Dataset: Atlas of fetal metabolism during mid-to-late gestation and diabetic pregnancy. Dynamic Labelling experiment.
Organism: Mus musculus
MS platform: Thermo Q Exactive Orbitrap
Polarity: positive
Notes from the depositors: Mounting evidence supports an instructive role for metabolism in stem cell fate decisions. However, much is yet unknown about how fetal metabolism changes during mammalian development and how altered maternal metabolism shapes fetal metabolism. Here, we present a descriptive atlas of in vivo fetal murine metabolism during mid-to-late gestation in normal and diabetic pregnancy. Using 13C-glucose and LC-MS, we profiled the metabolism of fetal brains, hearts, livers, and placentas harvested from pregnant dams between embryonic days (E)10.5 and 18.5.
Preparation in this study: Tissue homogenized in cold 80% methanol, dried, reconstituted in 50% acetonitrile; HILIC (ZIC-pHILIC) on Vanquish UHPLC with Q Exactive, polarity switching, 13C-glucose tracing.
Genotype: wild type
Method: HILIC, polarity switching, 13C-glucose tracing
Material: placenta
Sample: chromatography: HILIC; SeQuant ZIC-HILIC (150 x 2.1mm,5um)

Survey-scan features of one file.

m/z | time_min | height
324.091 | 3.58 | 2.3e4
217.081 | 3.58 | 1.4e4
258.073 | 3.58 | 1.2e4
203.091 | 3.58 | 1.2e4
346.073 | 3.58 | 9.5e3
226.068 | 3.58 | 8.8e3
264.195 | 3.58 | 8.0e3
116.034 | 3.58 | 8.0e3
221.115 | 3.58 | 7.3e3
615.988 | 3.58 | 5.4e3
206.089 | 3.58 | 4.5e3
154.122 | 3.58 | 4.0e3
112.108 | 3.64 | 4.6e4
274.164 | 3.64 | 4.0e4
140.070 | 3.64 | 2.2e4
258.108 | 3.64 | 1.0e4
208.097 | 3.64 | 1.0e4
90.055 | 3.69 | 6.3e4
139.050 | 3.69 | 6.2e4
182.056 | 3.69 | 5.6e4
126.066 | 3.69 | 5.1e4
186.076 | 3.69 | 3.4e4
302.305 | 3.69 | 2.9e4
245.095 | 3.69 | 1.8e4
162.998 | 3.69 | 1.5e4
176.092 | 3.69 | 1.4e4
197.128 | 3.69 | 9.5e3
112.062 | 3.69 | 8.3e3
143.118 | 3.69 | 7.7e3
305.124 | 3.69 | 7.0e3
216.066 | 3.69 | 5.1e3
300.289 | 3.75 | 5.5e4
171.076 | 3.75 | 2.5e4
175.108 | 3.75 | 2.2e4
192.102 | 3.75 | 2.0e4
148.060 | 3.75 | 1.2e4
137.059 | 3.75 | 1.1e4
314.091 | 3.75 | 1.0e4
130.123 | 3.75 | 9.8e3
310.128 | 3.75 | 9.5e3
210.133 | 3.75 | 7.4e3
178.053 | 3.75 | 6.7e3
271.092 | 3.75 | 5.6e3
258.242 | 3.75 | 5.2e3
115.087 | 3.80 | 9.8e4
141.066 | 3.80 | 6.6e4
258.169 | 3.80 | 3.9e4
230.138 | 3.80 | 3.0e4
146.081 | 3.80 | 2.4e4
215.139 | 3.80 | 2.4e4
192.086 | 3.80 | 2.0e4
100.112 | 3.80 | 1.7e4
423.083 | 3.80 | 1.3e4
131.118 | 3.80 | 1.2e4
168.032 | 3.80 | 1.1e4
190.014 | 3.80 | 1.1e4
244.111 | 3.80 | 1.1e4
214.068 | 3.80 | 9.5e3
103.054 | 3.86 | 3.0e4
126.022 | 3.86 | 2.9e4
211.996 | 3.86 | 2.4e4
152.057 | 3.86 | 2.3e4
114.071 | 3.86 | 1.6e4
173.092 | 3.86 | 1.1e4
100.040 | 3.86 | 1.0e4
262.143 | 3.86 | 6.5e3
240.170 | 3.86 | 5.2e3
328.138 | 3.91 | 6.9e4
255.145 | 3.91 | 5.1e4
146.117 | 3.91 | 4.4e4
117.102 | 3.91 | 3.3e4
115.063 | 3.91 | 2.9e4
325.153 | 3.91 | 2.1e4
163.042 | 3.91 | 1.5e4
159.065 | 3.91 | 1.3e4
113.119 | 3.91 | 1.2e4
401.247 | 3.91 | 9.1e3
197.153 | 3.91 | 6.5e3
195.113 | 3.91 | 6.3e3
158.123 | 3.96 | 5.4e4
350.120 | 3.96 | 2.5e4
334.158 | 3.96 | 2.0e4
200.091 | 3.96 | 1.8e4
115.123 | 3.96 | 1.6e4
156.065 | 3.96 | 1.5e4
212.075 | 3.96 | 1.5e4
286.121 | 3.96 | 1.3e4
192.069 | 3.96 | 1.2e4
115.050 | 3.96 | 1.1e4
177.054 | 3.96 | 9.5e3
182.048 | 3.96 | 8.8e3
356.140 | 3.96 | 7.2e3
196.080 | 3.96 | 7.1e3
167.069 | 3.96 | 5.9e3
203.139 | 4.01 | 9.6e4
132.065 | 4.01 | 7.0e4
144.065 | 4.01 | 6.7e4
162.076 | 4.01 | 5.6e4
631.802 | 4.01 | 5.1e4
159.114 | 4.01 | 4.1e4
237.086 | 4.01 | 2.9e4
181.053 | 4.01 | 2.2e4
208.063 | 4.01 | 1.9e4
248.064 | 4.01 | 1.6e4
255.133 | 4.01 | 1.6e4
152.038 | 4.01 | 1.3e4
170.092 | 4.01 | 1.1e4
168.113 | 4.01 | 1.1e4
212.112 | 4.01 | 1.1e4
214.064 | 4.01 | 1.0e4
112.119 | 4.01 | 1.0e4
218.102 | 4.01 | 9.7e3
310.310 | 4.01 | 8.6e3
283.128 | 4.01 | 7.1e3
131.049 | 4.07 | 8.2e4
138.055 | 4.07 | 7.4e4
229.154 | 4.07 | 7.1e4
212.105 | 4.07 | 6.5e4
210.050 | 4.07 | 5.5e4
190.086 | 4.07 | 5.2e4
213.094 | 4.07 | 4.9e4
180.032 | 4.07 | 4.5e4
222.148 | 4.07 | 3.4e4
107.049 | 4.07 | 3.3e4
288.154 | 4.07 | 2.7e4
282.164 | 4.07 | 2.6e4
205.118 | 4.07 | 2.5e4
167.083 | 4.07 | 2.0e4
548.295 | 4.07 | 1.9e4
283.274 | 4.07 | 1.9e4
158.128 | 4.07 | 1.9e4
244.063 | 4.07 | 1.8e4
250.180 | 4.07 | 1.8e4
779.852 | 4.07 | 1.7e4
158.096 | 4.07 | 1.5e4
208.118 | 4.07 | 1.3e4
294.174 | 4.07 | 1.2e4
153.102 | 4.07 | 1.2e4
222.112 | 4.07 | 1.1e4
404.217 | 4.07 | 1.0e4
232.117 | 4.07 | 8.8e3
143.039 | 4.07 | 8.3e3
127.050 | 4.07 | 8.2e3
72.045 | 4.07 | 8.0e3
244.118 | 4.07 | 6.3e3
172.110 | 4.07 | 6.0e3
276.143 | 4.12 | 9.0e4
298.114 | 4.12 | 5.9e4
289.175 | 4.12 | 5.0e4
121.078 | 4.12 | 2.1e4
361.138 | 4.12 | 1.7e4
299.171 | 4.12 | 1.4e4
147.111 | 4.12 | 1.3e4
161.128 | 4.12 | 1.0e4
239.148 | 4.12 | 8.6e3
422.183 | 4.12 | 8.2e3
253.118 | 4.12 | 8.1e3
261.159 | 4.12 | 8.0e3
332.185 | 4.12 | 7.7e3
121.065 | 4.12 | 7.5e3
166.107 | 4.12 | 6.7e3
169.133 | 4.12 | 6.1e3
185.092 | 4.12 | 6.0e3
211.101 | 4.17 | 1.1e5
322.156 | 4.17 | 3.1e4
297.165 | 4.17 | 2.4e4
189.073 | 4.17 | 2.0e4
293.170 | 4.17 | 1.9e4
236.164 | 4.17 | 1.7e4
227.139 | 4.17 | 1.1e4
252.144 | 4.17 | 1.0e4
258.133 | 4.17 | 9.8e3
288.144 | 4.17 | 9.8e3
191.164 | 4.17 | 7.8e3
240.122 | 4.17 | 6.4e3
95.061 | 4.22 | 1.1e5
316.136 | 4.22 | 9.8e4
256.088 | 4.22 | 6.4e4
246.144 | 4.22 | 5.5e4
277.199 | 4.22 | 4.4e4
139.098 | 4.22 | 3.8e4
174.112 | 4.22 | 2.5e4
374.105 | 4.22 | 2.1e4
335.196 | 4.22 | 1.4e4
320.206 | 4.22 | 1.3e4
334.112 | 4.22 | 1.1e4
352.123 | 4.22 | 9.9e3
84.080 | 4.22 | 9.1e3
98.984 | 4.22 | 7.1e3
129.102 | 4.28 | 3.3e4
330.059 | 4.28 | 3.3e4
240.108 | 4.28 | 3.2e4
137.039 | 4.28 | 3.0e4
255.101 | 4.28 | 2.7e4
110.035 | 4.28 | 2.4e4
164.037 | 4.28 | 2.3e4
146.027 | 4.28 | 2.1e4
228.134 | 4.28 | 2.0e4
187.107 | 4.28 | 1.7e4
229.118 | 4.28 | 1.6e4
210.112 | 4.28 | 1.4e4
316.102 | 4.28 | 8.8e3
354.210 | 4.28 | 8.3e3
206.102 | 4.33 | 3.6e4
174.076 | 4.33 | 3.3e4
119.035 | 4.33 | 2.5e4
362.085 | 4.33 | 2.3e4
161.092 | 4.33 | 1.8e4
120.102 | 4.33 | 1.6e4
225.123 | 4.33 | 9.4e3
262.144 | 4.33 | 7.4e3
268.140 | 4.38 | 9.3e4
204.044 | 4.38 | 8.7e4
175.001 | 4.38 | 3.6e4
217.068 | 4.38 | 3.2e4
405.199 | 4.38 | 2.4e4
179.064 | 4.38 | 8.4e3
228.097 | 4.44 | 1.0e5
152.047 | 4.44 | 4.7e4
84.081 | 4.44 | 3.0e4
221.092 | 4.44 | 2.2e4
287.196 | 4.44 | 2.2e4
148.097 | 4.44 | 2.2e4
116.070 | 4.49 | 8.8e4
144.094 | 4.49 | 8.2e4
112.087 | 4.49 | 6.2e4
514.311 | 4.49 | 5.9e4
144.092 | 4.49 | 5.3e4
158.081 | 4.49 | 5.2e4
72.081 | 4.49 | 3.6e4
370.232 | 4.49 | 2.5e4
85.027 | 4.49 | 2.5e4
102.066 | 4.49 | 2.4e4
232.129 | 4.49 | 1.9e4
416.027 | 4.49 | 1.6e4
239.102 | 4.49 | 1.3e4
136.076 | 4.54 | 9.7e4
117.139 | 4.54 | 9.6e4
76.076 | 4.54 | 9.4e4
231.073 | 4.54 | 6.7e4
146.060 | 4.54 | 5.1e4
94.065 | 4.54 | 3.7e4
328.131 | 4.54 | 2.9e4
339.154 | 4.54 | 2.1e4
126.066 | 4.54 | 2.0e4
86.060 | 4.60 | 4.2e4
120.044 | 4.60 | 3.4e4
156.076 | 4.60 | 1.5e4
241.079 | 4.65 | 4.2e4
100.111 | 4.65 | 2.9e4
205.120 | 4.71 | 9.9e4
312.110 | 4.91 | 5.2e4
102.055 | 4.96 | 1.1e5
144.081 | 5.07 | 1.1e5
159.092 | 5.07 | 1.0e5
112.087 | 5.07 | 6.2e4
95.061 | 5.12 | 9.5e4
286.158 | 5.12 | 8.8e4
302.120 | 5.12 | 8.7e4
109.101 | 5.12 | 5.4e4
201.087 | 5.12 | 4.3e4
245.185 | 5.12 | 3.4e4
199.063 | 5.12 | 3.4e4
212.033 | 5.12 | 2.1e4
678.288 | 5.12 | 1.7e4
172.133 | 5.18 | 8.9e4
144.982 | 5.18 | 7.7e4
241.154 | 5.18 | 6.7e4
275.159 | 5.18 | 5.7e4
86.061 | 5.18 | 5.0e4
129.066 | 5.18 | 4.4e4
178.086 | 5.18 | 4.3e4
186.076 | 5.18 | 3.8e4
146.980 | 5.18 | 3.6e4
227.063 | 5.18 | 3.5e4
217.118 | 5.18 | 2.7e4
112.117 | 5.18 | 2.5e4
231.134 | 5.18 | 1.3e4
159.076 | 5.18 | 1.2e4
261.121 | 5.18 | 1.2e4
133.105 | 5.18 | 1.1e4
203.102 | 5.18 | 1.1e4
143.039 | 5.18 | 8.4e3
211.169 | 5.18 | 8.1e3
193.158 | 5.18 | 6.9e3
251.069 | 5.18 | 6.7e3
184.133 | 5.18 | 6.1e3
212.164 | 5.18 | 5.7e3
148.112 | 5.18 | 5.6e3
88.076 | 5.24 | 9.0e4
204.086 | 5.24 | 6.7e4
184.071 | 5.24 | 6.1e4
244.079 | 5.24 | 6.0e4
194.117 | 5.24 | 3.7e4
111.056 | 5.24 | 3.6e4
121.040 | 5.24 | 3.5e4
162.076 | 5.24 | 3.3e4
193.133 | 5.24 | 3.0e4
367.149 | 5.24 | 2.8e4
232.117 | 5.24 | 2.7e4
310.149 | 5.24 | 1.8e4
161.096 | 5.24 | 1.4e4
366.209 | 5.24 | 1.3e4
194.102 | 5.24 | 1.1e4
147.080 | 5.24 | 1.1e4
141.091 | 5.24 | 9.3e3
135.101 | 5.24 | 8.3e3
124.076 | 5.24 | 7.5e3
290.159 | 5.24 | 7.5e3
213.159 | 5.24 | 7.2e3
455.180 | 5.30 | 6.4e4
266.074 | 5.30 | 6.2e4
487.177 | 5.30 | 5.8e4
120.066 | 5.30 | 3.8e4
230.150 | 5.30 | 2.7e4
110.072 | 5.30 | 1.9e4
221.113 | 5.30 | 1.8e4
221.092 | 5.30 | 1.6e4
113.048 | 5.30 | 1.4e4
113.060 | 5.30 | 1.3e4
114.066 | 5.30 | 1.2e4
245.160 | 5.30 | 1.1e4
96.064 | 5.30 | 7.9e3
254.100 | 5.30 | 7.3e3
114.128 | 5.30 | 7.2e3
246.133 | 5.30 | 6.6e3
121.101 | 5.30 | 6.2e3
100.087 | 5.30 | 5.2e3
261.144 | 5.35 | 1.0e5
154.097 | 5.35 | 4.1e4
142.086 | 5.35 | 3.1e4
182.048 | 5.35 | 2.6e4
174.998 | 5.35 | 1.7e4
122.096 | 5.35 | 1.4e4
112.107 | 5.35 | 1.1e4
192.102 | 5.35 | 1.1e4
322.186 | 5.35 | 1.0e4
335.195 | 5.35 | 9.0e3
220.117 | 5.35 | 8.5e3
132.065 | 5.35 | 8.5e3
370.233 | 5.35 | 7.5e3
127.075 | 5.35 | 7.4e3
131.118 | 5.35 | 4.9e3
239.139 | 5.41 | 9.3e4
274.139 | 5.41 | 8.9e4
194.048 | 5.41 | 7.9e4
204.134 | 5.41 | 5.6e4
74.024 | 5.41 | 4.3e4
236.072 | 5.41 | 3.6e4
295.128 | 5.41 | 3.5e4
294.181 | 5.41 | 3.1e4
280.159 | 5.41 | 2.7e4
156.065 | 5.41 | 2.4e4
146.027 | 5.41 | 2.4e4
180.102 | 5.41 | 2.4e4
113.109 | 5.41 | 1.9e4
166.107 | 5.41 | 1.4e4
255.091 | 5.41 | 1.2e4
158.027 | 5.41 | 1.1e4
253.108 | 5.41 | 1.1e4
176.037 | 5.41 | 1.1e4
245.076 | 5.41 | 1.1e4
216.030 | 5.41 | 9.9e3
144.138 | 5.41 | 8.7e3
276.145 | 5.41 | 8.5e3
227.102 | 5.41 | 7.1e3
123.117 | 5.41 | 7.0e3
206.066 | 5.41 | 6.1e3
127.050 | 5.47 | 1.1e5
112.116 | 5.47 | 3.4e4
313.142 | 5.47 | 3.4e4
228.195 | 5.47 | 3.0e4
228.123 | 5.47 | 2.4e4
257.124 | 5.47 | 2.0e4
129.102 | 5.47 | 2.0e4
310.139 | 5.47 | 1.9e4
212.111 | 5.47 | 1.8e4
445.138 | 5.47 | 1.6e4
117.066 | 5.47 | 1.1e4
196.060 | 5.47 | 1.0e4
339.344 | 5.47 | 9.8e3
175.022 | 5.47 | 9.5e3
371.023 | 5.47 | 8.4e3
164.092 | 5.47 | 8.3e3
140.107 | 5.47 | 7.6e3
314.179 | 5.47 | 5.9e3
111.092 | 5.47 | 5.3e3
285.180 | 5.47 | 4.7e3
212.105 | 5.52 | 9.4e4
174.038 | 5.52 | 9.2e4
212.086 | 5.52 | 8.0e4
227.113 | 5.52 | 6.4e4
158.045 | 5.52 | 3.7e4
158.117 | 5.52 | 3.5e4
109.076 | 5.52 | 3.5e4
277.199 | 5.52 | 3.4e4
196.097 | 5.52 | 3.2e4
175.071 | 5.52 | 3.1e4
154.134 | 5.52 | 3.1e4
121.032 | 5.52 | 2.8e4
